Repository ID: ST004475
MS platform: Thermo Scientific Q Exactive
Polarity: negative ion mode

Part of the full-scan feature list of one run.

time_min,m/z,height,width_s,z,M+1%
15.15,141.071,1.1e5,8,-,-
15.16,140.964,1.3e5,7,-,-
15.16,340.924,3.5e4,122,-,-
15.23,141.070,1.4e5,6,-,-
15.23,140.962,5.6e4,6,-,-
15.23,83.049,3.5e4,33,-,-
15.25,193.026,3.5e4,10,-,-
15.27,140.963,1.4e5,3,-,-
15.27,96.939,4.2e4,4,-,-
15.27,83.001,3.5e4,7,-,-
15.27,94.951,3.5e4,7,-,-
15.29,156.998,1.1e5,9,-,-
15.33,155.064,3.5e4,16,-,-
15.33,240.871,3.2e4,24,-,-
15.34,217.108,3.1e4,5,-,-
15.37,174.955,4.9e4,108,-,-
15.37,83.001,3.4e4,20,-,-
15.38,154.940,3.8e4,15,-,-
15.39,224.803,1.0e5,9,-,-
15.39,196.994,6.8e4,91,-,-
15.40,147.947,2.8e5,102,-,-
15.40,203.056,4.9e4,20,-,-
15.41,116.935,1.3e5,66,-,-
15.41,226.801,4.3e4,9,-,-
15.41,105.955,3.7e4,27,-,-
15.42,132.868,2.4e5,9,-,-
15.42,127.897,2.2e5,22,-,-
15.42,134.865,1.4e5,10,-,-
15.42,149.945,1.2e5,101,-,-
15.42,175.061,8.6e4,26,-,-
15.42,134.866,7.9e4,13,-,-
15.42,136.863,6.6e4,11,-,-
15.42,246.981,4.8e4,118,-,-
15.42,127.997,4.8e4,16,-,-
15.42,189.077,3.6e4,30,-,-
15.43,165.019,1.3e5,35,1,11
15.43,173.045,1.0e5,74,-,-
15.43,103.957,8.8e4,23,-,-
15.43,278.000,4.8e4,16,-,-
15.43,159.939,3.2e4,17,-,-
15.44,128.035,1.8e5,21,-,-
15.44,158.939,1.7e5,25,-,-
15.44,141.071,1.7e5,9,-,-
15.44,159.066,1.5e5,17,-,-
15.44,171.066,1.3e5,9,-,-
15.44,158.082,1.0e5,2,-,-
15.44,144.067,9.9e4,2,-,-
15.44,173.082,9.4e4,17,-,-
15.44,172.098,7.5e4,3,-,-
15.44,297.243,6.5e4,7,-,-
15.44,271.228,6.0e4,9,-,-
15.44,127.076,5.6e4,9,-,-
15.44,155.108,3.6e4,5,-,-
15.44,213.113,3.4e4,4,-,-
15.44,239.129,3.3e4,24,-,-
15.44,186.113,3.3e4,4,-,-
15.44,187.134,3.2e4,9,-,-
15.45,218.006,8.7e4,22,1,18
15.45,205.072,5.9e4,20,-,-
15.45,299.006,3.4e4,9,-,-
15.45,203.092,3.3e4,34,-,-
15.46,173.957,6.9e4,108,-,-
15.46,213.015,5.6e4,369,-,-
15.46,189.040,4.3e4,20,-,-
15.48,74.024,1.3e5,43,-,-
15.49,129.077,3.8e4,4,-,-
15.50,124.052,1.3e5,5,-,-
15.50,130.051,1.1e5,2,-,-
15.50,269.212,8.6e4,5,-,-
15.50,118.051,5.6e4,3,-,-
15.50,116.973,3.5e4,8,-,-
15.50,102.020,3.5e4,4,-,-
15.50,75.029,3.2e4,3,-,-
15.51,140.963,1.5e5,10,-,-
15.51,141.070,1.5e5,19,-,-
15.51,314.946,4.2e4,19,-,-
15.52,133.051,7.6e4,26,-,-
15.53,115.004,5.0e4,21,-,-
15.54,96.976,2.2e5,12,-,-
15.54,191.056,8.5e4,29,-,-
15.54,313.931,5.0e4,4,-,-
15.55,215.837,1.2e5,16,-,-
15.55,163.025,8.7e4,11,-,-
15.55,98.972,7.3e4,6,-,-
15.55,179.056,6.7e4,21,-,-
15.55,298.931,6.5e4,17,-,-
15.55,114.934,5.8e4,23,-,-
15.55,217.836,5.1e4,18,-,-
15.55,175.025,3.7e4,7,-,-
15.55,219.051,3.5e4,12,-,-
15.56,99.926,1.6e5,18,-,-
15.56,117.929,1.3e5,16,-,-
15.56,198.918,8.4e4,10,-,-
15.56,177.040,5.7e4,18,-,-
15.56,254.959,4.1e4,8,-,-
15.56,118.927,3.2e4,18,-,-
15.57,216.928,2.8e5,12,-,-
15.57,134.895,2.3e5,12,-,-
15.57,194.030,2.0e5,13,1,22
15.57,314.905,1.3e5,7,-,-
15.57,336.887,9.9e4,7,-,-
15.57,143.916,8.1e4,8,-,-
15.57,136.892,6.7e4,8,-,-
15.57,173.009,6.4e4,41,-,-
15.57,412.882,5.9e4,6,-,-
15.57,205.035,5.8e4,11,-,-
15.57,194.937,5.4e4,7,-,-
15.57,80.963,5.0e4,14,-,-
15.57,434.864,4.7e4,6,-,-
15.58,159.965,1.7e5,20,-,-
15.58,274.872,1.6e5,5,-,-
15.58,116.035,1.5e5,3,-,-
15.58,197.895,1.1e5,5,-,-
15.58,236.903,1.0e5,8,-,-
15.58,292.923,9.8e4,5,-,-
15.58,184.098,9.3e4,21,-,-
15.58,145.087,7.2e4,3,-,-
15.58,156.997,6.7e4,9,-,-
15.58,299.201,6.5e4,3,-,-
15.58,178.884,5.9e4,6,-,-
15.58,158.925,5.7e4,7,-,-
15.58,173.118,4.6e4,5,-,-
15.58,94.972,4.6e4,3,-,-
15.58,118.051,4.1e4,2,-,-
15.58,130.059,3.7e4,14,-,-
15.58,334.880,3.4e4,6,-,-
15.58,198.893,3.2e4,6,-,-
15.59,111.020,3.0e5,3,-,-
15.59,98.025,2.3e5,3,-,-
15.59,117.056,2.0e5,3,-,-
15.59,131.071,1.5e5,3,-,-
15.59,92.034,8.9e4,3,-,-
15.59,137.036,7.5e4,13,-,-
15.59,164.072,7.5e4,4,-,-
15.59,213.150,7.3e4,3,-,-
15.59,100.004,7.3e4,3,-,-
15.59,159.103,5.9e4,3,-,-
15.59,158.082,5.8e4,2,-,-
15.59,72.993,4.8e4,4,-,-
15.59,174.937,4.6e4,9,-,-
15.59,276.895,3.8e4,37,-,-
15.59,139.020,3.6e4,12,-,-
15.59,241.108,3.1e4,5,-,-
15.61,314.880,1.1e5,7,-,-
15.61,242.080,4.8e4,8,-,-
15.61,168.043,3.8e4,6,-,-
15.61,356.861,3.3e4,10,-,-
15.61,248.973,3.2e4,20,-,-
15.62,280.910,4.5e4,28,-,-
15.64,156.998,1.4e5,5,-,-
15.65,96.939,1.2e5,7,-,-
15.65,78.937,4.4e4,2,-,-
15.66,130.061,2.1e5,5,-,-
15.67,358.887,3.7e4,20,-,-
15.68,156.998,1.9e5,2,-,-
15.68,97.001,8.8e4,4,-,-
15.68,224.165,6.4e4,5,-,-
15.68,215.051,4.0e4,4,-,-
15.68,172.098,3.5e4,5,-,-
15.68,78.982,3.3e4,6,-,-
15.69,124.052,1.0e5,5,-,-
15.69,131.091,8.3e4,9,-,-
15.69,102.056,8.1e4,26,-,-
15.69,144.045,5.9e4,10,-,-
15.69,97.041,4.6e4,10,-,-
15.69,352.213,3.9e4,5,-,-
15.69,165.078,3.1e4,5,-,-
15.70,98.025,2.5e5,2,-,-
15.70,120.035,2.5e5,2,1,14
15.70,116.035,1.9e5,2,-,-
15.70,92.975,1.6e5,2,-,-
15.70,92.034,1.4e5,2,-,-
15.70,130.051,1.2e5,2,-,-
15.70,144.067,7.1e4,5,-,-
15.70,158.082,6.6e4,4,-,-
15.70,118.051,6.4e4,2,-,-
15.70,99.009,5.4e4,95,-,-
15.70,124.040,5.3e4,9,-,-
15.70,196.073,5.1e4,5,-,-
15.70,116.973,3.8e4,10,-,-
15.70,153.017,3.7e4,15,-,-
15.70,83.050,3.3e4,27,-,-
15.71,199.947,3.3e4,93,-,-
15.72,380.869,3.2e4,54,-,-
15.76,200.943,1.3e5,114,-,-
15.76,346.260,7.2e4,4,-,-
15.76,99.047,6.6e4,3,-,-
15.76,391.021,3.3e4,4,-,-
15.79,176.944,6.1e4,136,-,-
15.80,236.988,4.1e4,83,-,-
15.83,260.910,4.3e4,63,-,-
15.83,78.937,3.3e4,12,-,-
15.85,78.982,3.7e4,5,-,-
15.85,194.994,3.7e4,5,-,-
15.85,338.887,3.6e4,105,-,-
15.87,135.045,9.2e4,13,-,-
15.88,356.898,3.9e4,83,-,-
15.88,156.936,3.7e4,40,-,-
15.92,111.020,3.2e5,4,-,-
15.92,98.025,2.0e5,2,-,-
15.92,116.035,1.4e5,2,-,-
15.92,92.034,1.1e5,2,-,-
15.92,130.051,8.1e4,3,-,-
15.92,77.015,7.2e4,7,-,-
15.92,144.067,5.7e4,4,-,-
15.92,105.017,5.5e4,44,-,-
15.95,294.993,3.6e5,72,-,-
15.96,98.956,5.0e4,58,-,-
15.96,198.983,4.8e4,106,-,-
15.96,372.971,4.6e4,84,-,-
15.97,154.941,7.1e4,9,-,-
15.98,175.946,9.2e4,130,-,-
15.98,165.067,3.5e4,9,-,-
16.00,120.987,3.6e4,92,-,-
16.01,127.948,5.9e4,141,-,-
16.02,121.072,4.0e4,78,-,-
16.02,295.997,3.2e4,53,-,-
16.04,293.997,8.9e4,65,-,-
16.05,213.964,8.4e4,144,-,-
16.07,120.035,2.3e5,2,-,-
16.07,269.212,1.8e5,2,-,-
16.07,297.243,1.3e5,2,-,-
16.07,299.201,1.1e5,2,-,-
16.07,124.052,1.0e5,2,-,-
16.07,164.072,9.3e4,2,-,-
16.07,271.228,8.3e4,2,-,-
16.07,301.217,7.3e4,2,-,-
16.07,99.047,7.1e4,4,-,-
16.07,213.150,6.9e4,2,-,-
16.07,224.166,6.4e4,2,-,-
16.07,199.134,5.8e4,6,-,-
16.07,303.233,5.7e4,2,-,-
16.07,279.233,3.2e4,8,-,-
16.11,278.921,7.0e4,134,-,-
16.12,141.071,9.8e4,17,-,-
16.12,97.000,9.6e4,23,-,-
16.13,164.072,9.8e4,4,-,-
16.13,158.082,4.0e4,6,-,-
16.13,257.139,3.2e4,4,-,-
16.14,78.981,3.3e4,72,-,-
16.17,96.939,7.6e4,4,-,-
16.19,194.819,4.8e4,17,-,-
16.23,269.212,9.5e4,2,-,-
16.23,271.228,5.3e4,3,-,-
16.26,115.921,3.5e4,30,-,-
16.29,76.970,2.6e5,37,-,-
16.36,152.986,3.8e4,121,-,-
16.39,94.951,7.3e4,44,-,-
16.44,155.063,8.3e4,43,-,-
16.47,288.950,6.7e4,123,-,-
16.56,94.951,7.6e4,29,-,-
16.59,111.020,3.3e5,5,-,-
16.59,120.035,2.9e5,2,-,-
16.59,116.035,1.2e5,5,-,-
16.59,92.034,1.1e5,5,-,-
16.59,77.015,7.2e4,5,-,-
16.59,90.028,6.9e4,5,-,-
16.59,130.051,6.5e4,6,-,-
16.59,94.972,3.5e4,11,-,-
16.61,151.051,4.1e4,10,-,-
16.61,127.997,3.4e4,5,-,-
16.67,95.010,7.6e4,24,-,-
16.71,79.957,3.1e4,138,-,-
16.74,94.030,2.0e5,2,-,-
16.74,125.036,5.8e4,2,-,-
16.74,132.057,5.0e4,2,-,-
16.74,111.056,5.0e4,3,-,-
16.74,97.041,5.0e4,4,-,-
16.74,138.067,4.6e4,3,-,-
16.74,165.078,4.1e4,8,-,-
16.74,112.051,3.9e4,5,-,-
16.74,116.973,3.6e4,5,-,-
16.74,391.021,3.4e4,7,-,-
16.74,153.067,3.2e4,5,-,-
16.76,76.970,2.9e5,33,-,-
16.76,141.071,8.1e4,5,-,-
16.78,194.994,5.0e4,21,-,-
16.83,141.070,1.0e5,5,-,-
16.84,155.064,8.4e4,26,-,-
16.84,270.935,4.0e4,135,-,-
16.85,140.964,1.0e5,2,-,-
16.86,120.035,2.9e5,2,-,-
16.87,130.061,3.3e5,4,-,-
16.87,94.030,1.8e5,4,-,-
16.87,99.047,9.1e4,4,-,-
16.87,131.091,7.1e4,7,-,-
16.87,159.103,6.2e4,4,-,-
16.87,194.818,5.2e4,66,-,-
16.87,111.056,4.8e4,11,-,-
16.87,118.051,4.7e4,4,-,-
16.87,132.057,3.9e4,4,-,-
16.88,154.939,7.1e4,4,-,-
16.89,155.063,8.5e4,4,-,-
16.90,124.052,1.3e5,4,-,-
16.90,269.212,1.1e5,4,-,-
16.90,92.034,9.6e4,4,-,-
16.90,297.243,7.4e4,7,-,-
16.90,88.040,7.3e4,7,-,-
16.90,145.087,7.2e4,3,-,-
16.90,124.040,6.5e4,6,-,-
16.90,127.997,3.5e4,14,-,-
16.90,165.078,3.4e4,5,-,-
16.91,177.903,3.9e4,68,-,-
16.92,254.921,3.2e4,125,-,-
16.95,179.038,3.3e5,240,-,-
16.95,130.061,3.0e5,5,-,-
16.95,124.052,1.4e5,5,-,-
16.95,154.940,1.0e5,13,-,-
16.95,164.072,8.1e4,5,-,-
16.95,96.939,7.7e4,10,-,-
16.95,346.260,7.6e4,4,-,-
16.95,271.228,6.6e4,5,-,-
16.95,105.017,5.1e4,5,-,-
16.95,191.113,3.1e4,15,-,-
16.98,117.056,2.0e5,5,-,-
16.98,98.025,1.8e5,5,-,-
16.98,116.035,1.2e5,5,-,-
16.98,77.015,7.9e4,5,-,-
16.98,130.051,6.7e4,5,-,-
16.98,158.082,4.3e4,8,-,-
16.98,144.067,3.9e4,5,-,-
16.99,92.034,1.3e5,4,-,-
16.99,155.063,9.6e4,22,-,-
16.99,97.000,7.1e4,13,-,-
16.99,100.004,6.4e4,7,-,-
16.99,90.028,6.3e4,5,-,-
16.99,197.012,3.4e4,13,-,-
17.02,140.963,1.0e5,4,-,-
17.02,94.951,8.5e4,4,-,-
17.02,194.818,5.3e4,4,-,-
17.07,262.953,3.9e4,69,-,-
17.08,194.820,4.0e4,11,-,-
17.12,124.052,1.2e5,2,-,-
17.12,297.243,7.9e4,3,-,-
17.14,96.939,6.8e4,5,-,-
17.14,137.987,3.3e4,133,-,-
17.21,141.071,9.0e4,7,-,-
17.21,155.064,7.5e4,10,-,-
17.21,95.011,7.1e4,10,-,-
17.21,97.001,6.2e4,10,-,-
17.21,94.951,6.2e4,5,-,-
17.21,194.994,3.9e4,10,-,-
17.24,235.913,3.5e4,129,-,-
17.26,120.035,2.1e5,2,-,-
17.26,154.940,9.5e4,13,-,-
17.29,240.871,3.7e4,64,-,-
17.30,141.070,1.0e5,9,-,-
17.30,95.010,8.5e4,4,-,-
17.30,194.993,5.3e4,4,-,-
17.30,274.880,3.5e4,40,-,-
17.31,273.883,1.0e5,66,-,-
17.31,237.958,5.2e4,71,-,-
17.33,94.030,3.1e5,2,-,-
17.33,135.045,2.9e5,2,-,-
17.33,123.056,1.8e5,2,-,-
17.33,108.046,1.7e5,2,-,-
17.33,137.061,1.4e5,2,-,-
17.33,99.047,1.4e5,2,-,-
17.33,269.212,1.4e5,2,-,-
17.33,140.963,1.0e5,9,-,-
17.33,118.030,8.9e4,2,-,-
17.33,213.150,8.4e4,4,-,-
17.33,94.951,7.7e4,7,-,-
17.33,96.939,6.7e4,6,-,-
17.33,109.030,6.3e4,3,-,-
17.33,91.030,5.4e4,2,-,-
17.33,257.139,3.2e4,27,-,-
17.33,187.134,3.2e4,7,-,-
17.38,141.071,1.0e5,5,-,-
17.38,194.993,5.6e4,11,-,-
17.39,155.064,8.9e4,6,-,-
17.39,97.000,6.4e4,6,-,-
17.40,130.061,2.8e5,2,-,-
17.40,98.025,1.9e5,3,-,-
17.40,92.034,1.5e5,2,-,-
17.40,116.035,1.2e5,3,-,-
17.40,196.904,1.0e5,63,-,-
17.40,77.015,7.4e4,3,-,-
17.40,346.260,7.3e4,5,-,-
17.40,125.036,6.8e4,7,-,-
17.40,105.017,6.0e4,2,-,-
17.40,118.051,5.5e4,6,-,-
17.40,144.067,5.5e4,3,-,-
17.40,158.082,4.8e4,10,-,-
17.40,125.055,4.1e4,9,-,-
17.42,140.963,1.0e5,12,-,-
17.43,138.971,9.8e4,143,-,-
17.44,135.051,1.4e5,5,-,-
17.44,196.903,1.3e5,129,-,-
17.44,153.067,3.8e4,7,-,-
17.44,155.083,3.2e4,10,-,-
17.45,236.953,3.3e5,98,-,-
17.45,192.911,2.9e5,128,-,-
17.45,237.950,1.5e5,81,-,-
17.45,330.902,9.6e4,89,-,-
17.46,196.910,9.1e4,106,-,-
17.46,350.860,3.5e4,36,-,-
17.47,92.034,1.0e5,3,-,-
17.47,94.972,3.3e4,18,-,-
17.48,286.912,3.6e4,52,-,-
